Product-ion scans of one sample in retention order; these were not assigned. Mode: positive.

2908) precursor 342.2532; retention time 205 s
main peaks (>20%):
70.067 / 74.098 / 137.051 / 229.164 / 240.999
other peaks (<20%):
40.960 / 73.078 / 86.099 / 98.977 / 105.022 / 116.139 / 183.150 / 198.992 / 200.942 / 206.222 / 211.002 / 214.956 / 215.959 / 222.006 / 223.101 / 242.969 / 259.006

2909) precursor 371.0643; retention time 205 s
main peaks (>20%):
60.059 / 83.053 / 101.060 / 103.065 / 111.042 / 129.060 / 137.046 / 239.024 / 240.997
other peaks (<20%):
45.045 / 59.070 / 71.087 / 72.080 / 86.099 / 98.975 / 102.073 / 104.889 / 118.903 / 138.056 / 166.888 / 169.046 / 178.993

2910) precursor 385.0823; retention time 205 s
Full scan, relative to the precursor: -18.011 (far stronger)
main peaks (>20%):
59.048 / 63.020 / 67.032 / 73.074 / 75.062 / 117.066 / 137.051 / 138.053 / 139.049 / 234.076 / 235.023 / 245.087 / 255.923 / 257.933 / 259.205 / 259.950 / 260.964 / 333.311 / 356.304 / 371.881 / 379.081 / 382.685

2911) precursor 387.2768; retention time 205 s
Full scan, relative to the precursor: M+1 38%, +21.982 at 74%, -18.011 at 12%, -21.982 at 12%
main peaks (>20%):
59.890 / 72.078 / 86.099 / 97.017 / 101.038 / 118.039 / 119.064 / 171.156 / 175.000 / 189.128 / 199.159 / 213.161 / 235.026 / 240.890 / 241.186 / 266.019 / 266.884 / 295.177 / 304.850 / 311.028 / 314.807 / 326.382

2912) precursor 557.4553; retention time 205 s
main peaks (>20%):
42.970 / 49.955 / 92.017 / 137.054 / 159.027 / 172.159 / 206.072 / 225.137 / 284.872 / 289.074 / 291.079 / 318.967 / 328.959 / 339.000 / 343.883 / 358.416 / 387.146 / 403.096 / 414.974 / 492.182 / 513.115 / 534.477

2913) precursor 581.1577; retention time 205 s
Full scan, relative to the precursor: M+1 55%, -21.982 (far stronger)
main peaks (>20%):
137.054 / 181.026 / 313.066 / 530.576
other peaks (<20%):
43.034 / 122.096 / 155.019 / 158.170 / 159.144 / 189.099 / 194.175 / 291.067 / 339.164 / 360.196 / 366.948 / 391.066 / 396.664 / 400.060 / 406.053 / 458.823 / 476.937 / 510.787

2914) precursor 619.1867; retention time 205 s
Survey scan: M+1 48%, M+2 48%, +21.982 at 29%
main peaks (>20%):
59.059 / 137.052 / 219.038 / 282.096 / 284.040 / 295.061 / 313.071 / 351.095 / 390.883 / 396.367 / 425.092 / 427.109 / 433.859 / 440.916 / 492.298 / 518.983 / 536.904 / 548.421 / 586.650 / 593.919 / 601.340 / 610.872

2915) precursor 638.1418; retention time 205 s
main peaks (>20%):
370.175 / 374.047 / 443.099 / 506.088 / 578.073
other peaks (<20%):
127.879 / 129.950 / 142.046 / 177.011 / 194.857 / 220.795 / 237.029 / 237.995 / 260.115 / 285.881 / 311.031 / 370.043 / 379.253 / 400.058 / 465.082 / 489.912 / 490.123

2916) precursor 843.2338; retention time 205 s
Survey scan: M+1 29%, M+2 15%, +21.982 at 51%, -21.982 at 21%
main peaks (>20%):
484.814 / 605.819 / 711.188 / 843.241
other peaks (<20%):
65.952 / 89.099 / 90.077 / 122.977 / 149.013 / 156.995 / 194.106 / 205.222 / 233.915 / 245.732 / 258.159 / 261.111 / 265.797 / 285.133 / 356.331 / 369.835 / 443.078 / 484.449

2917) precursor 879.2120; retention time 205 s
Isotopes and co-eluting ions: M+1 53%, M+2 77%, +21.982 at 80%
main peaks (>20%):
102.864 / 146.941 / 229.047 / 229.276 / 275.027 / 341.897 / 343.346 / 346.114 / 481.327 / 501.328 / 507.116 / 507.958 / 545.916 / 557.071 / 562.971 / 583.244 / 593.149 / 611.123 / 646.755 / 680.604 / 709.169 / 843.225

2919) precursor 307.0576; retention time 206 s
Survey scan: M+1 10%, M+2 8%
main peaks (>20%):
175.001 / 225.017
other peaks (<20%):
58.986 / 145.007 / 147.839 / 171.146 / 184.848 / 192.995 / 193.179 / 194.071 / 196.093 / 202.157 / 202.919 / 203.251 / 204.873 / 205.796 / 206.191 / 207.209 / 209.860 / 213.099 / 218.832 / 222.056

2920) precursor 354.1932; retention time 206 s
main peaks (>20%):
59.060 / 84.912 / 86.096 / 137.047 / 285.902 / 340.928
other peaks (<20%):
77.945 / 85.081 / 113.841 / 150.058 / 159.098 / 175.012 / 189.192 / 192.083 / 224.956 / 236.945 / 248.923 / 256.182 / 271.963 / 292.145 / 294.315 / 322.354

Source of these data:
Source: Homo sapiens
Mass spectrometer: ABI Sciex 6600 TripleTOF
Sample: strain: MCF-7; material: breast cancer cells; genotype: YEATS7 knockdown; sample source: MCF-7 cell; chromatography: Reversed phase; ACQUITY UPLC BEH Amide (100 x 2.1mm,1.7um)
Title: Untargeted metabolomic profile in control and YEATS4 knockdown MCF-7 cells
